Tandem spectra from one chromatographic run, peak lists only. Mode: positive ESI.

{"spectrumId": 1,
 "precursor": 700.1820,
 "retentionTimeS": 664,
 "moz": [87.049, 117.096, 175.138, 233.177, 375.235, 380.248, 389.256, 402.261, 409.267, 431.282, 433.279, 438.292, 447.293, 460.303, 460.802, 489.321, 491.319, 505.335, 518.347, 549.361, 563.378, 607.404, 621.417, 665.445, 679.461, 696.807, 697.146, 697.480],
 "RelativeIntensity": [38, 100, 75, 40, 42, 47, 45, 41, 58, 45, 48, 39, 73, 59, 37, 46, 46, 60, 35, 44, 46, 42, 67, 55, 46, 39, 61, 42]}

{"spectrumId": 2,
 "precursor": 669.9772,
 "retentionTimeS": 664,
 "moz": [666.702, 666.952, 667.456, 667.791, 668.126, 668.460],
 "RelativeIntensity": [2, 2, 83, 100, 61, 29]}

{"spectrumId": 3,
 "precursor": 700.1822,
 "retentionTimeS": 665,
 "moz": [99.085, 115.080, 117.095, 157.125, 175.137, 186.128, 233.180, 375.238, 389.252, 402.265, 409.269, 431.281, 433.280, 438.290, 447.294, 460.303, 467.310, 489.324, 491.320, 496.336, 505.338, 549.365, 563.379, 607.407, 621.422, 665.448, 679.463, 697.143],
 "RelativeIntensity": [33, 33, 100, 37, 66, 52, 47, 44, 53, 44, 37, 54, 64, 48, 70, 49, 58, 38, 61, 31, 63, 50, 56, 45, 51, 40, 53, 43]}

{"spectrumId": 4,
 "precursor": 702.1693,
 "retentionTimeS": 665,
 "moz": [117.096, 157.126, 175.136, 233.178, 373.239, 375.239, 380.249, 389.254, 402.262, 409.270, 431.283, 433.277, 438.292, 447.295, 460.305, 467.312, 489.324, 491.321, 496.333, 505.337, 518.344, 547.365, 549.361, 563.375, 607.405, 621.420, 665.445, 679.460],
 "RelativeIntensity": [90, 53, 78, 47, 59, 48, 64, 72, 76, 55, 100, 62, 89, 75, 69, 72, 70, 60, 75, 53, 62, 61, 48, 76, 49, 69, 63, 80]}

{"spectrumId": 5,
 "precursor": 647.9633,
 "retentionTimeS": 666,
 "moz": [99.085, 115.080, 117.095, 175.137, 389.249, 409.270, 425.263, 438.792, 439.283, 439.784, 446.289, 447.292, 461.294, 468.306, 482.314, 497.325, 505.327, 519.329, 526.350, 533.353, 555.863, 562.376, 583.398, 621.416, 623.399, 644.435, 644.937, 645.680],
 "RelativeIntensity": [56, 50, 100, 64, 52, 49, 38, 45, 36, 42, 50, 58, 50, 52, 46, 46, 39, 46, 40, 67, 37, 37, 46, 47, 36, 43, 51, 62]}

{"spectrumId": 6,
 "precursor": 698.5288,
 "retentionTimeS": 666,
 "moz": [115.080, 117.096, 157.108, 175.137, 186.128, 233.178, 373.242, 375.238, 380.250, 389.253, 402.262, 409.270, 431.284, 433.280, 438.291, 447.296, 460.305, 467.312, 489.322, 491.320, 505.335, 518.348, 549.362, 563.379, 607.403, 621.420, 665.444, 679.461],
 "RelativeIntensity": [32, 100, 35, 64, 38, 49, 35, 46, 46, 49, 47, 54, 67, 55, 57, 64, 48, 54, 48, 42, 75, 52, 49, 57, 40, 73, 56, 58]}

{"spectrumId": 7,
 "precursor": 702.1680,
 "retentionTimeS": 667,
 "moz": [117.095, 175.136, 373.241, 375.239, 380.249, 389.253, 402.261, 409.269, 431.281, 433.279, 438.289, 447.294, 460.304, 467.312, 467.812, 489.323, 489.827, 491.321, 496.331, 505.337, 518.343, 547.362, 549.361, 563.378, 607.405, 621.418, 665.444, 679.462],
 "RelativeIntensity": [81, 72, 52, 46, 63, 74, 81, 75, 89, 91, 100, 88, 93, 57, 44, 78, 42, 53, 52, 83, 67, 45, 60, 75, 54, 67, 69, 89]}

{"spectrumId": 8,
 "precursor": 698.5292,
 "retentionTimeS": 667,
 "moz": [115.081, 117.096, 157.127, 175.137, 233.178, 373.242, 380.249, 389.254, 402.262, 409.269, 431.282, 433.279, 438.292, 447.293, 460.304, 460.805, 467.310, 489.325, 491.318, 496.332, 505.336, 518.345, 549.364, 563.380, 607.405, 621.421, 665.443, 679.459],
 "RelativeIntensity": [43, 100, 37, 84, 58, 45, 43, 71, 60, 55, 65, 52, 54, 83, 74, 40, 60, 64, 60, 43, 76, 53, 44, 57, 56, 70, 72, 64]}

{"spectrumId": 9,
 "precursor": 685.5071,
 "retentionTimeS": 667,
 "moz": [115.080, 117.095, 175.138, 186.127, 233.176, 380.247, 389.254, 409.269, 438.291, 438.794, 447.295, 467.313, 467.812, 496.332, 496.833, 505.336, 525.355, 554.375, 563.378, 621.420, 667.457, 667.794, 679.461, 682.134, 682.206, 682.465, 682.801, 683.133],
 "RelativeIntensity": [18, 34, 29, 23, 19, 31, 44, 31, 37, 24, 64, 34, 27, 31, 21, 54, 23, 17, 41, 43, 24, 20, 52, 50, 24, 100, 52, 31]}

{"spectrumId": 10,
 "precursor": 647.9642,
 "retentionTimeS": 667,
 "moz": [87.047, 89.065, 108.090, 117.095, 157.127, 175.138, 177.118, 351.225, 380.248, 388.247, 389.252, 438.291, 447.292, 453.290, 461.292, 467.312, 496.333, 504.332, 555.374, 556.362, 562.375, 581.344, 584.391, 644.688, 644.939, 645.185, 645.927, 646.425],
 "RelativeIntensity": [55, 47, 44, 81, 63, 55, 43, 45, 44, 45, 47, 68, 56, 56, 48, 73, 60, 61, 45, 53, 51, 45, 48, 100, 88, 73, 44, 49]}

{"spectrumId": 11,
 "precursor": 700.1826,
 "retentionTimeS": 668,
 "moz": [99.085, 117.095, 157.126, 175.136, 186.128, 233.178, 375.236, 380.247, 389.252, 402.261, 409.269, 431.282, 433.275, 438.289, 447.292, 460.301, 467.311, 489.322, 491.318, 496.333, 505.335, 518.347, 549.361, 563.376, 607.401, 621.418, 665.443, 679.463],
 "RelativeIntensity": [43, 100, 52, 73, 38, 49, 65, 44, 66, 54, 59, 71, 69, 69, 76, 40, 60, 53, 65, 51, 83, 40, 52, 65, 59, 65, 67, 76]}

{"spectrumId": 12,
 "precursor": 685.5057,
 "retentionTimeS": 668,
 "moz": [117.096, 157.127, 175.137, 186.128, 233.177, 313.200, 351.227, 380.248, 389.251, 409.269, 409.772, 438.289, 447.294, 448.292, 467.310, 496.330, 496.830, 505.334, 525.348, 554.372, 563.375, 621.420, 622.424, 679.460, 680.468, 682.131, 682.461, 682.799],
 "RelativeIntensity": [78, 34, 59, 32, 31, 30, 32, 49, 72, 69, 40, 68, 100, 28, 60, 46, 32, 81, 36, 34, 79, 73, 28, 78, 38, 43, 83, 40]}

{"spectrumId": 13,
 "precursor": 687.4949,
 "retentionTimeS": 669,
 "moz": [99.086, 117.095, 175.137, 186.127, 313.200, 351.229, 380.246, 389.252, 409.270, 409.772, 438.288, 438.792, 447.296, 467.312, 467.814, 496.330, 496.832, 505.335, 525.353, 525.853, 554.374, 563.376, 621.416, 622.423, 667.455, 667.789, 679.461, 680.458],
 "RelativeIntensity": [31, 73, 64, 51, 38, 41, 72, 84, 100, 40, 86, 45, 90, 91, 41, 54, 41, 73, 54, 31, 34, 72, 87, 33, 34, 40, 99, 34]}

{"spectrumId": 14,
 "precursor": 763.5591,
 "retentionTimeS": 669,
 "moz": [87.049, 99.086, 115.080, 117.094, 157.127, 175.136, 186.128, 215.148, 233.176, 389.251, 409.270, 410.260, 438.283, 447.294, 467.310, 482.318, 497.321, 497.825, 505.333, 563.375, 621.416, 679.458, 681.441, 737.506, 739.473, 759.846, 760.185, 760.511],
 "RelativeIntensity": [29, 55, 35, 100, 65, 66, 28, 33, 36, 35, 35, 42, 28, 52, 38, 29, 28, 28, 37, 35, 36, 37, 26, 38, 30, 28, 35, 33]}

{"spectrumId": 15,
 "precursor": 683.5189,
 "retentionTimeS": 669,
 "moz": [117.096, 157.125, 175.136, 233.177, 313.199, 331.210, 351.227, 371.242, 380.249, 389.252, 409.270, 409.769, 438.288, 438.788, 447.294, 448.297, 467.310, 467.812, 496.331, 496.832, 505.335, 525.352, 563.378, 621.417, 622.421, 679.460, 680.466, 680.965],
 "RelativeIntensity": [67, 29, 47, 30, 30, 27, 29, 29, 49, 70, 72, 33, 81, 39, 100, 29, 69, 34, 55, 42, 82, 50, 71, 66, 30, 74, 45, 27]}

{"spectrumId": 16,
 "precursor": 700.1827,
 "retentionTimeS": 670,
 "moz": [117.096, 157.126, 175.137, 186.128, 233.178, 375.238, 389.252, 402.262, 409.270, 431.280, 433.279, 438.288, 447.294, 460.301, 467.310, 489.322, 491.320, 496.330, 505.336, 518.343, 547.365, 549.362, 563.375, 607.402, 621.419, 665.442, 679.458, 696.961],
 "RelativeIntensity": [100, 44, 79, 46, 48, 50, 69, 56, 49, 75, 78, 56, 99, 72, 69, 62, 83, 45, 85, 48, 52, 69, 76, 69, 73, 77, 81, 50]}

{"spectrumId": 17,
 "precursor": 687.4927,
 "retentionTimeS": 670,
 "moz": [117.096, 175.137, 186.128, 233.177, 313.200, 331.211, 351.226, 380.247, 389.251, 409.268, 409.772, 438.290, 438.789, 447.293, 467.310, 467.812, 496.332, 496.832, 505.336, 525.350, 525.853, 554.372, 563.376, 621.416, 622.424, 679.462, 680.464, 685.705],
 "RelativeIntensity": [62, 49, 49, 28, 32, 35, 37, 58, 86, 84, 41, 100, 40, 87, 79, 42, 74, 42, 81, 52, 32, 41, 76, 81, 29, 99, 37, 33]}

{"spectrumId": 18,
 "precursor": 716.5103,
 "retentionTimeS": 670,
 "moz": [99.087, 117.095, 175.138, 389.251, 395.252, 409.268, 419.264, 424.273, 431.282, 433.279, 438.292, 447.290, 453.297, 460.302, 467.311, 477.303, 482.314, 482.813, 505.335, 511.333, 535.343, 621.417, 651.429, 679.461, 709.466, 713.983, 714.227, 714.484],
 "RelativeIntensity": [54, 66, 51, 44, 80, 61, 56, 64, 52, 48, 54, 71, 69, 42, 42, 56, 57, 43, 44, 50, 42, 60, 56, 54, 53, 56, 100, 99]}

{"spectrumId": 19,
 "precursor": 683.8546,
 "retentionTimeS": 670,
 "moz": [117.095, 175.137, 186.129, 233.178, 313.201, 331.211, 351.228, 371.241, 380.247, 389.252, 409.269, 409.770, 438.288, 438.792, 447.294, 448.298, 467.309, 467.811, 496.332, 505.335, 525.351, 525.853, 554.372, 563.376, 621.419, 622.423, 679.458, 680.462],
 "RelativeIntensity": [72, 62, 38, 41, 38, 33, 32, 31, 69, 83, 78, 34, 93, 41, 100, 28, 94, 36, 63, 100, 51, 27, 41, 83, 89, 29, 98, 47]}

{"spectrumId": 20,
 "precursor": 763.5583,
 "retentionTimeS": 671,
 "moz": [99.085, 115.080, 117.096, 157.127, 175.137, 233.178, 380.249, 389.251, 391.232, 409.267, 410.258, 438.289, 439.282, 447.292, 449.277, 467.308, 496.328, 497.316, 497.824, 505.332, 507.314, 563.376, 621.417, 679.461, 681.438, 737.497, 739.479, 760.515],
 "RelativeIntensity": [72, 32, 100, 61, 83, 39, 44, 42, 39, 33, 52, 42, 56, 63, 47, 37, 33, 55, 36, 45, 43, 49, 45, 57, 34, 57, 37, 35]}

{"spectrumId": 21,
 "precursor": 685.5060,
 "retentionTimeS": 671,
 "moz": [117.096, 157.126, 175.138, 186.129, 233.179, 313.202, 351.228, 380.249, 389.254, 409.269, 409.773, 438.290, 438.792, 447.295, 448.297, 467.310, 467.813, 496.333, 496.835, 505.337, 506.339, 525.354, 554.375, 563.379, 621.419, 622.425, 679.461, 680.464],
 "RelativeIntensity": [63, 24, 45, 27, 26, 27, 26, 42, 66, 66, 30, 63, 31, 100, 24, 62, 31, 57, 32, 82, 25, 40, 26, 81, 73, 27, 83, 33]}

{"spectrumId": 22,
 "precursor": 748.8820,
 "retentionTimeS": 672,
 "moz": [87.049, 99.085, 115.080, 117.096, 157.127, 165.105, 175.136, 388.245, 389.254, 405.251, 409.273, 417.267, 438.292, 446.288, 447.297, 467.314, 496.332, 504.328, 505.336, 521.333, 563.377, 621.416, 637.416, 679.463, 695.456, 701.484, 737.498, 745.838],
 "RelativeIntensity": [32, 51, 43, 100, 51, 30, 68, 41, 36, 39, 40, 37, 49, 49, 48, 51, 38, 39, 54, 37, 50, 65, 37, 50, 34, 39, 41, 34]}

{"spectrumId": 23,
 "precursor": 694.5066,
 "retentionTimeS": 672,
 "moz": [99.085, 115.080, 117.096, 157.126, 175.137, 186.129, 233.178, 375.237, 389.251, 402.264, 409.275, 431.283, 433.277, 447.293, 460.304, 489.325, 491.321, 505.338, 518.343, 549.364, 563.375, 607.404, 621.415, 665.447, 679.458, 692.219, 692.468, 692.717],
 "RelativeIntensity": [48, 31, 100, 35, 69, 30, 47, 45, 51, 33, 34, 37, 61, 70, 45, 30, 52, 54, 33, 41, 42, 51, 43, 51, 47, 40, 45, 31]}

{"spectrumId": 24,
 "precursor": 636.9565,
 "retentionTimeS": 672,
 "moz": [89.064, 117.095, 133.091, 144.082, 158.968, 175.134, 226.954, 403.255, 424.275, 431.791, 447.293, 460.301, 468.308, 482.312, 483.304, 489.330, 490.317, 504.332, 511.333, 511.835, 518.349, 525.861, 526.341, 540.360, 547.364, 567.331, 633.426, 634.673],
 "RelativeIntensity": [69, 74, 69, 49, 53, 50, 66, 55, 61, 55, 71, 54, 69, 61, 50, 74, 68, 56, 53, 59, 100, 52, 51, 56, 53, 57, 68, 63]}

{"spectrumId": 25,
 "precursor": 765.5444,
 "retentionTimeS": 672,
 "moz": [99.085, 117.096, 157.126, 175.138, 177.115, 233.179, 381.238, 409.270, 410.258, 438.288, 438.792, 439.282, 447.293, 468.304, 468.803, 497.325, 497.823, 505.334, 507.319, 526.346, 526.843, 555.364, 555.866, 621.423, 679.461, 681.443, 737.506, 739.488],
 "RelativeIntensity": [66, 95, 78, 59, 49, 53, 58, 56, 73, 83, 50, 71, 73, 79, 52, 86, 64, 82, 58, 82, 62, 83, 58, 60, 87, 60, 100, 63]}

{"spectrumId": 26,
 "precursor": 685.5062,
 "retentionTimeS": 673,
 "moz": [99.085, 117.096, 157.126, 175.137, 233.178, 313.202, 351.228, 371.242, 380.249, 389.255, 409.270, 409.772, 438.291, 438.794, 447.295, 467.312, 467.813, 496.334, 496.835, 505.336, 525.354, 554.373, 563.378, 564.380, 621.420, 622.424, 679.462, 680.467],
 "RelativeIntensity": [24, 58, 25, 52, 29, 28, 27, 24, 52, 76, 65, 27, 71, 37, 100, 70, 31, 54, 24, 88, 40, 25, 73, 26, 73, 25, 89, 36]}

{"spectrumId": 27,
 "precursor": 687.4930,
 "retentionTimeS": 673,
 "moz": [117.096, 175.138, 186.128, 233.179, 313.203, 351.228, 371.244, 380.249, 389.253, 409.270, 409.772, 438.291, 438.793, 447.295, 467.312, 467.814, 496.332, 496.836, 505.336, 525.354, 554.376, 563.378, 621.421, 622.425, 679.462, 680.466, 685.707, 685.957],
 "RelativeIntensity": [56, 35, 37, 30, 31, 35, 37, 60, 74, 83, 42, 96, 49, 99, 100, 44, 75, 41, 79, 55, 35, 71, 78, 29, 94, 36, 33, 29]}

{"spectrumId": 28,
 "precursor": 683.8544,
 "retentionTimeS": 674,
 "moz": [117.096, 157.126, 175.137, 186.129, 233.179, 313.200, 331.212, 351.228, 371.243, 380.249, 389.253, 409.271, 409.773, 438.291, 438.793, 447.295, 467.312, 467.814, 496.333, 496.836, 505.337, 525.355, 525.854, 554.374, 563.378, 621.420, 679.461, 680.467],
 "RelativeIntensity": [66, 30, 56, 33, 29, 35, 28, 27, 27, 61, 80, 79, 29, 93, 39, 97, 92, 35, 64, 33, 91, 46, 28, 32, 87, 98, 100, 40]}

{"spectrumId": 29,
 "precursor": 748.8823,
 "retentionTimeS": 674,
 "moz": [99.085, 117.096, 157.127, 175.138, 186.129, 233.177, 389.253, 405.248, 409.269, 417.269, 438.288, 446.285, 447.294, 463.290, 467.314, 475.309, 496.333, 504.331, 505.341, 533.349, 563.378, 579.376, 621.422, 637.421, 679.464, 695.457, 701.816, 737.503],
 "RelativeIntensity": [35, 100, 59, 51, 31, 34, 39, 37, 36, 37, 38, 32, 61, 33, 34, 30, 38, 45, 49, 40, 35, 31, 36, 34, 56, 35, 32, 47]}

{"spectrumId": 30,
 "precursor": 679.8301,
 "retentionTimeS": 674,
 "moz": [81.037, 87.050, 99.086, 108.091, 115.079, 117.096, 157.126, 175.137, 186.127, 233.179, 313.202, 331.212, 380.249, 389.253, 409.270, 438.291, 438.791, 447.295, 448.301, 467.311, 496.334, 505.337, 506.341, 525.351, 554.375, 563.379, 564.382, 621.420],
 "RelativeIntensity": [16, 22, 23, 22, 16, 65, 30, 59, 34, 34, 18, 19, 34, 74, 44, 44, 21, 100, 16, 39, 24, 79, 20, 27, 18, 64, 16, 59]}

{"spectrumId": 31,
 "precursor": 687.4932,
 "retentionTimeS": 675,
 "moz": [117.096, 157.108, 175.137, 186.129, 313.202, 351.229, 371.244, 380.249, 389.254, 409.271, 409.772, 438.291, 438.793, 447.296, 467.312, 467.814, 496.333, 496.834, 505.337, 525.355, 554.376, 563.378, 621.420, 622.424, 679.463, 680.465, 685.709, 685.959],
 "RelativeIntensity": [59, 30, 36, 33, 33, 41, 33, 73, 85, 86, 42, 100, 47, 99, 96, 50, 83, 39, 91, 54, 41, 79, 81, 32, 100, 40, 40, 37]}

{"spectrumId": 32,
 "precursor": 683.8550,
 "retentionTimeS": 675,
 "moz": [117.096, 175.138, 186.128, 233.179, 313.203, 331.213, 351.228, 371.243, 380.249, 389.254, 409.270, 409.773, 438.291, 438.794, 447.295, 467.313, 467.815, 496.333, 496.835, 505.337, 506.339, 525.352, 554.375, 563.378, 621.420, 622.425, 679.463, 680.467],
 "RelativeIntensity": [56, 43, 26, 25, 30, 24, 23, 22, 52, 67, 74, 27, 79, 33, 100, 74, 34, 58, 27, 83, 23, 42, 31, 63, 72, 28, 90, 35]}

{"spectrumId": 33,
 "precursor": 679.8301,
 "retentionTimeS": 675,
 "moz": [87.050, 99.086, 108.091, 115.080, 117.096, 157.126, 175.137, 186.129, 233.178, 351.227, 371.245, 380.248, 389.254, 409.271, 409.772, 438.292, 438.790, 447.295, 448.299, 467.313, 467.813, 496.331, 505.337, 525.351, 554.376, 563.378, 564.380, 621.420],
 "RelativeIntensity": [23, 28, 39, 30, 92, 52, 61, 32, 41, 34, 24, 50, 86, 59, 28, 75, 28, 100, 28, 79, 31, 43, 92, 43, 34, 93, 22, 87]}

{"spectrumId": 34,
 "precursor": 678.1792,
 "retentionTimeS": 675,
 "moz": [117.096, 157.108, 157.127, 175.138, 233.178, 313.204, 351.227, 371.249, 380.250, 389.252, 409.270, 438.292, 438.793, 447.294, 467.314, 467.816, 496.334, 496.835, 505.337, 506.338, 525.350, 554.373, 554.883, 563.376, 621.421, 674.701, 674.952, 675.207],
 "RelativeIntensity": [100, 26, 27, 71, 60, 29, 25, 26, 68, 76, 69, 91, 44, 91, 77, 47, 57, 38, 94, 26, 43, 28, 26, 61, 60, 75, 71, 42]}

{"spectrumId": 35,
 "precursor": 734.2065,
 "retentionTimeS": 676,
 "moz": [115.081, 117.097, 157.128, 175.137, 233.179, 380.252, 389.255, 395.253, 409.270, 419.266, 438.290, 447.295, 453.297, 467.310, 477.307, 482.316, 505.338, 511.337, 525.357, 535.348, 563.381, 621.423, 651.432, 679.460, 686.802, 687.137, 687.472, 709.475],
 "RelativeIntensity": [45, 100, 55, 70, 48, 65, 64, 45, 47, 61, 57, 65, 62, 59, 60, 53, 93, 46, 48, 59, 50, 57, 54, 72, 63, 86, 77, 62]}

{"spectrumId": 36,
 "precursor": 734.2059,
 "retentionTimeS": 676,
 "moz": [99.086, 117.096, 157.127, 175.137, 361.221, 389.254, 395.256, 409.268, 419.264, 424.276, 438.292, 447.298, 453.295, 467.311, 477.305, 482.317, 496.331, 505.337, 511.335, 540.355, 563.380, 593.387, 621.418, 651.428, 679.461, 686.805, 687.144, 709.473],
 "RelativeIntensity": [43, 100, 60, 83, 48, 54, 53, 56, 64, 66, 71, 62, 62, 49, 51, 52, 47, 62, 56, 45, 55, 47, 62, 46, 65, 51, 59, 56]}

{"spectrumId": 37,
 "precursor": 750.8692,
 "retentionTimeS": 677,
 "moz": [99.085, 117.095, 175.138, 186.129, 359.226, 380.249, 388.247, 389.253, 405.249, 409.270, 417.267, 438.293, 446.288, 447.295, 467.313, 475.310, 475.811, 496.330, 504.330, 505.333, 525.352, 533.350, 562.376, 563.382, 621.420, 679.461, 695.458, 737.502],
 "RelativeIntensity": [61, 98, 77, 54, 56, 63, 72, 70, 78, 69, 100, 85, 97, 91, 86, 72, 58, 64, 90, 77, 63, 89, 83, 64, 57, 88, 79, 86]}

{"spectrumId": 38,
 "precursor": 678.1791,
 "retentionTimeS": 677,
 "moz": [99.086, 117.096, 157.110, 157.126, 175.137, 186.129, 233.178, 351.229, 380.251, 389.254, 409.270, 438.289, 438.791, 447.295, 467.310, 467.814, 496.334, 505.335, 506.345, 525.352, 525.857, 554.374, 563.380, 621.422, 674.702, 674.953, 675.205, 675.453],
 "RelativeIntensity": [30, 77, 31, 33, 75, 32, 35, 32, 56, 64, 64, 74, 36, 96, 60, 34, 61, 83, 28, 43, 29, 31, 87, 51, 100, 99, 72, 48]}

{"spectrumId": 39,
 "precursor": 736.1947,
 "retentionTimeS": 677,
 "moz": [117.095, 157.126, 175.135, 186.128, 366.233, 380.248, 389.256, 395.254, 409.271, 419.266, 424.275, 438.290, 447.295, 453.296, 467.312, 467.813, 477.303, 482.317, 496.333, 505.335, 511.338, 540.358, 563.378, 621.419, 679.459, 686.804, 687.143, 709.470],
 "RelativeIntensity": [80, 48, 58, 56, 52, 49, 73, 74, 86, 54, 84, 71, 70, 100, 51, 50, 50, 74, 68, 59, 72, 69, 64, 64, 72, 65, 63, 62]}

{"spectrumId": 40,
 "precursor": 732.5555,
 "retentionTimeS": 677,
 "moz": [117.096, 175.136, 389.253, 395.252, 409.272, 419.263, 424.274, 438.292, 447.294, 453.296, 453.799, 467.313, 477.305, 482.317, 496.330, 505.335, 511.335, 535.350, 540.356, 563.378, 569.379, 621.419, 651.429, 679.459, 686.804, 687.143, 687.477, 709.472],
 "RelativeIntensity": [100, 76, 82, 65, 76, 76, 79, 72, 84, 72, 55, 88, 65, 81, 63, 61, 57, 52, 58, 52, 53, 68, 65, 81, 62, 63, 55, 62]}

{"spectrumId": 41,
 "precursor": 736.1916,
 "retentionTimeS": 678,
 "moz": [117.096, 175.137, 361.222, 366.232, 380.249, 389.250, 395.253, 409.269, 419.263, 424.276, 424.773, 438.290, 438.790, 447.293, 453.293, 467.310, 477.304, 482.316, 505.336, 511.336, 540.357, 563.376, 593.388, 621.419, 651.427, 679.457, 687.138, 709.472],
 "RelativeIntensity": [85, 80, 46, 45, 49, 68, 64, 68, 48, 100, 46, 70, 44, 77, 78, 71, 53, 96, 53, 61, 56, 56, 49, 48, 44, 61, 60, 48]}

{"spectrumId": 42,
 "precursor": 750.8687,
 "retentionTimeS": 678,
 "moz": [99.086, 115.079, 117.096, 175.137, 380.248, 388.245, 389.254, 409.268, 417.264, 417.767, 438.288, 446.287, 446.790, 447.292, 467.310, 475.307, 475.811, 496.327, 504.328, 505.336, 533.347, 562.370, 563.377, 591.389, 621.417, 679.461, 695.454, 737.503],
 "RelativeIntensity": [56, 51, 67, 80, 64, 50, 62, 58, 84, 52, 100, 90, 52, 92, 71, 72, 55, 59, 78, 84, 87, 71, 73, 54, 75, 69, 54, 87]}

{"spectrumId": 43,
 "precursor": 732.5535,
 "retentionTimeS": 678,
 "moz": [99.085, 117.096, 157.126, 175.137, 366.232, 380.248, 389.253, 395.257, 419.262, 424.273, 438.288, 447.294, 453.294, 467.309, 477.305, 482.316, 496.330, 505.334, 511.339, 525.354, 535.346, 540.358, 563.378, 598.399, 621.419, 651.427, 679.459, 709.472],
 "RelativeIntensity": [57, 94, 66, 83, 51, 69, 73, 64, 98, 79, 70, 100, 87, 82, 59, 71, 65, 65, 71, 51, 55, 56, 65, 54, 67, 70, 69, 81]}

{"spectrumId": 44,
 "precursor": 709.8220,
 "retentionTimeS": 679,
 "moz": [117.096, 380.248, 389.251, 409.268, 438.294, 467.304, 505.323, 525.853, 563.366, 679.454, 686.803, 687.138, 687.254, 687.475, 687.805, 688.147, 688.470, 691.977, 706.148, 706.486, 706.749, 706.819, 707.155, 707.476, 707.720, 707.804, 707.971, 708.223],
 "RelativeIntensity": [5, 3, 2, 5, 2, 4, 3, 3, 2, 3, 99, 100, 3, 65, 30, 12, 4, 3, 22, 34, 3, 27, 14, 7, 11, 4, 8, 7]}

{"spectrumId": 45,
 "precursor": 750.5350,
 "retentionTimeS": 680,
 "moz": [99.085, 117.096, 157.129, 175.136, 186.129, 233.178, 380.249, 388.245, 389.251, 409.272, 417.264, 438.287, 446.290, 447.296, 463.291, 467.313, 475.306, 475.810, 496.329, 504.331, 505.336, 562.372, 563.378, 591.393, 621.422, 679.458, 695.456, 737.500],
 "RelativeIntensity": [68, 92, 53, 65, 49, 65, 69, 65, 64, 76, 67, 86, 100, 82, 54, 61, 68, 54, 52, 52, 88, 63, 78, 59, 85, 84, 68, 76]}

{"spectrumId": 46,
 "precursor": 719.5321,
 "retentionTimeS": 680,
 "moz": [108.091, 117.096, 175.138, 233.178, 373.237, 380.247, 389.254, 402.263, 409.269, 431.281, 433.277, 438.291, 447.296, 460.299, 489.325, 491.318, 496.341, 496.837, 505.335, 549.360, 563.382, 607.407, 621.416, 665.446, 679.463, 716.156, 716.492, 716.821],
 "RelativeIntensity": [33, 100, 92, 36, 34, 38, 42, 38, 42, 50, 33, 44, 67, 32, 56, 50, 32, 30, 67, 40, 41, 38, 46, 47, 63, 31, 33, 31]}

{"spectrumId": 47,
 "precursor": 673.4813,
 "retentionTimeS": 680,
 "moz": [87.049, 99.085, 108.092, 115.081, 117.095, 133.089, 137.114, 157.126, 175.136, 233.178, 359.223, 380.246, 389.254, 446.284, 447.292, 453.293, 475.309, 505.336, 519.340, 562.375, 563.361, 621.414, 643.423, 657.429, 669.940, 670.446, 670.694, 670.943],
 "RelativeIntensity": [51, 34, 29, 43, 100, 37, 22, 47, 57, 63, 30, 22, 62, 25, 81, 27, 22, 62, 25, 25, 35, 36, 25, 25, 25, 34, 30, 34]}

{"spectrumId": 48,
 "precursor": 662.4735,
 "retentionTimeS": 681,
 "moz": [115.081, 117.097, 133.090, 175.137, 389.252, 425.265, 432.270, 439.279, 446.287, 454.289, 461.293, 468.305, 475.311, 504.333, 505.327, 512.329, 525.348, 526.339, 540.354, 541.349, 548.353, 562.367, 577.369, 592.381, 659.692, 659.931, 660.200, 660.441],
 "RelativeIntensity": [44, 100, 69, 63, 44, 51, 79, 63, 48, 67, 61, 52, 50, 55, 51, 48, 49, 52, 45, 49, 53, 47, 43, 44, 45, 53, 44, 51]}

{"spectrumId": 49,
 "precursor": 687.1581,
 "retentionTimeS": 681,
 "moz": [117.096, 157.109, 175.137, 186.128, 313.201, 351.230, 371.244, 380.249, 389.254, 409.270, 409.772, 438.292, 438.792, 447.295, 467.311, 467.812, 496.332, 496.837, 505.336, 506.339, 525.354, 525.855, 554.376, 563.378, 621.419, 679.462, 680.466, 685.458],
 "RelativeIntensity": [68, 30, 37, 33, 33, 31, 38, 60, 82, 88, 39, 91, 40, 100, 85, 43, 78, 39, 87, 28, 44, 36, 36, 72, 82, 95, 41, 33]}

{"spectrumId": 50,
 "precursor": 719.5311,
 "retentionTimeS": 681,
 "moz": [87.049, 117.096, 175.137, 186.128, 380.248, 389.255, 402.263, 409.271, 431.281, 431.786, 433.279, 438.288, 447.296, 460.304, 460.803, 467.312, 489.324, 491.322, 496.335, 505.338, 518.344, 547.363, 549.361, 563.379, 607.409, 621.424, 665.443, 679.461],
 "RelativeIntensity": [48, 100, 86, 62, 66, 60, 53, 67, 91, 45, 80, 73, 67, 69, 50, 73, 55, 50, 47, 67, 68, 46, 57, 72, 59, 56, 50, 71]}

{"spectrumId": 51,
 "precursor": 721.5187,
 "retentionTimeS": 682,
 "moz": [117.096, 175.137, 233.179, 373.242, 375.240, 380.247, 389.252, 402.263, 409.268, 431.282, 433.279, 438.291, 447.296, 460.304, 460.806, 467.313, 489.323, 491.322, 496.333, 505.338, 518.346, 525.354, 549.363, 563.381, 607.405, 621.420, 665.447, 679.460],
 "RelativeIntensity": [79, 85, 53, 77, 57, 77, 69, 84, 87, 100, 82, 83, 81, 95, 57, 100, 91, 48, 69, 82, 67, 76, 56, 83, 59, 64, 65, 76]}

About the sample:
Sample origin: Mus musculus
Instrument: impact
Sample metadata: time: day 49 post-infection; latitude and longitude as deposited: 32.84 N, 117.26 W; health: healthy; infection phase: post; method: LC-MS C18 positive ESI, maXis Impact; extract: 50% methanol; material: feces; treatment: uninfected control
